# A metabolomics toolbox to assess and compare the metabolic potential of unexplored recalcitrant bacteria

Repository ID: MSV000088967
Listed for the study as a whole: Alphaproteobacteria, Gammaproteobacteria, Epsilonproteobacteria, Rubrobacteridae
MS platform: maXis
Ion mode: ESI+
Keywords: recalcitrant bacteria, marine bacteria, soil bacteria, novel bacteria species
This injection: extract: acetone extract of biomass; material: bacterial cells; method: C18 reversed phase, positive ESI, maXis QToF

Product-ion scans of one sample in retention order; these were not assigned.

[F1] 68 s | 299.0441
[239.1061,3];
[299.0444,100]

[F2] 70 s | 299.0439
[239.1061,12];
[261.0878,3];
[299.0440,100]

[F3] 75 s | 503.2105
[81.0447,7];
[122.0713,100];
[123.0745,6];
[144.0481,27];
[239.1051,3];
[261.0883,6];
[263.0858,3];
[265.1124,32];
[266.1162,6]

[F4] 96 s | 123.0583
[78.0337,12];
[80.0495,25];
[96.0439,3];
[123.0555,100]

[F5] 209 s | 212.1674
[70.0650,15];
[96.0810,15];
[154.1229,100];
[155.1266,12];
[212.1653,8]

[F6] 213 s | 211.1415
[70.0652,11];
[96.0813,11];
[154.1231,100];
[155.1255,7];
[211.1444,10]

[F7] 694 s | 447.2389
[215.1284,19];
[427.2422,8];
[447.2385,100]

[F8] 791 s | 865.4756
[865.4767,100]

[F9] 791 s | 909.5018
[215.1284,3];
[909.5030,100]

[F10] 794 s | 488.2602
[121.0747,5];
[171.1012,4];
[197.1181,5];
[199.1335,4];
[215.1278,24];
[488.2589,100]

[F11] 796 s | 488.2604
[97.1007,8];
[121.0754,5];
[199.1335,7];
[215.1282,53];
[488.2585,100]

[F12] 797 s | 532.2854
[125.0967,3];
[199.1324,4];
[215.1281,21];
[532.2856,100]

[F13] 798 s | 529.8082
[121.0759,8];
[125.0959,12];
[171.1020,13];
[197.1178,8];
[199.1335,18];
[215.1283,100];
[216.1322,9];
[259.1552,9];
[446.2500,8];
[468.2642,9];
[512.2899,9];
[528.1591,9]

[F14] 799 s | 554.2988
[199.1332,5];
[215.1279,25];
[216.1309,5];
[554.2977,100]

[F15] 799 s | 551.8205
[97.1012,13];
[197.1176,13];
[199.1327,10];
[215.1283,100];
[216.1313,10];
[259.1547,9]

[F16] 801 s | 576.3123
[89.0594,5];
[121.0761,6];
[215.1282,34];
[216.1310,5];
[576.3111,100]

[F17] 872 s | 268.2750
[100.0868,4];
[268.2751,100]

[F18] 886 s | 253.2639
[85.0757,5];
[253.2640,100]

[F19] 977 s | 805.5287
[70.0647,6];
[115.0866,14];
[803.5089,5];
[805.5278,100]

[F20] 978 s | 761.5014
[301.1402,7];
[307.2640,4];
[761.5015,100]

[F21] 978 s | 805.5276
[70.0652,5];
[115.0868,10];
[805.5283,100]

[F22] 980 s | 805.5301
[70.0648,9];
[115.0864,12];
[805.5269,100]

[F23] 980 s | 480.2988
[307.2635,8];
[478.2842,8];
[478.7843,6];
[480.2980,100]

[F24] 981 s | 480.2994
[133.0866,5];
[478.2822,10];
[480.2976,100]

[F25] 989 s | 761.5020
[761.5011,100]

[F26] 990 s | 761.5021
[307.2632,3];
[761.5019,100]

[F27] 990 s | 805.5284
[70.0650,8];
[115.0864,11];
[223.0769,2];
[307.2630,2];
[805.5279,100]

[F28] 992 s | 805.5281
[70.0650,6];
[115.0869,11];
[240.1015,2];
[307.2635,2];
[805.5270,100]

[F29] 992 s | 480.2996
[307.2625,5];
[478.2804,8];
[478.7853,4];
[480.2983,100]

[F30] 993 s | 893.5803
[893.5786,100]

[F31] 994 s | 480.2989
[245.2278,4];
[307.2643,5];
[478.2819,10];
[478.7848,6];
[480.2982,100]

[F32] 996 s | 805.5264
[70.0652,4];
[115.0866,8];
[307.2629,2];
[547.3532,2];
[805.5284,100]

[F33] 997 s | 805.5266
[70.0651,5];
[115.0871,6];
[307.2639,2];
[805.5289,100]

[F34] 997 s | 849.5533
[307.2634,3];
[623.3240,1];
[849.5552,100]

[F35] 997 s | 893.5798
[893.5815,100]

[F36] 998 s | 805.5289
[70.0649,6];
[115.0870,9];
[307.2649,2];
[547.3521,1];
[805.5280,100]

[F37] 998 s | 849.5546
[307.2661,1];
[551.3021,1];
[849.5544,100]

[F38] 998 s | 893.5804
[307.2642,2];
[893.5793,100]

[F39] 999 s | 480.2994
[67.0539,3];
[81.0704,3];
[95.0853,2];
[307.2643,4];
[480.2982,100]

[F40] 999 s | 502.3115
[307.2635,9];
[502.3113,100]

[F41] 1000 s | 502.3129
[245.2262,2];
[307.2645,8];
[502.3113,100]

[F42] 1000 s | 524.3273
[128.1072,5];
[299.2594,7];
[307.2638,8];
[466.2923,3];
[524.3244,100]

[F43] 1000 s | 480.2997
[67.0540,3];
[307.2646,7];
[480.2989,100]

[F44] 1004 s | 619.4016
[125.9917,7];
[164.9591,7];
[186.9646,6];
[212.9162,10];
[225.9292,8];
[227.9261,19];
[228.9104,13];
[229.9225,11];
[243.9401,8];
[245.9373,9];
[246.9224,8];
[247.9330,8];
[248.9168,6];
[267.9405,7];
[269.9370,7];
[619.4012,100]

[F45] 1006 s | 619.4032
[212.9159,11];
[225.9310,9];
[226.9153,7];
[227.9260,16];
[228.9114,18];
[229.9225,13];
[232.9227,7];
[245.9378,9];
[246.9201,7];
[247.9333,7];
[248.9151,6];
[267.9423,6];
[269.9376,6];
[287.9474,8];
[323.2599,6];
[540.0067,6];
[619.4032,100]

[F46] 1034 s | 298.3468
[74.0964,7];
[298.3472,100]

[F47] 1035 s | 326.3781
[77.0052,4];
[324.3638,6];
[326.3779,100]

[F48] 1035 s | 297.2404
[74.0964,19];
[297.2407,100]

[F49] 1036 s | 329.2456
[77.0048,5];
[327.3831,24];
[329.2456,100]

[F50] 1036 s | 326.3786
[324.3638,4];
[326.3788,100]

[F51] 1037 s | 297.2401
[74.0963,28];
[297.2401,100]

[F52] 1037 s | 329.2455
[327.3823,35];
[329.2465,100]

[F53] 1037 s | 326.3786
[324.3621,3];
[326.3787,100]

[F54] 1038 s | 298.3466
[74.0964,5];
[298.3473,100]

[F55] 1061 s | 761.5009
[279.1640,2];
[761.5016,100]

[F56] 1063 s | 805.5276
[285.1796,2];
[805.5273,100]

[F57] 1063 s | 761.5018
[279.1647,2];
[761.5010,100]

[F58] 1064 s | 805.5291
[805.5276,100]

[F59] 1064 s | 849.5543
[849.5543,100]

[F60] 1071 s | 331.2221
[62.9815,19];
[104.9922,11];
[331.2224,100]

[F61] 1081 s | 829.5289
[829.5267,100]

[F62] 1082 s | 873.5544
[873.5538,100]

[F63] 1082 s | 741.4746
[741.4742,100]
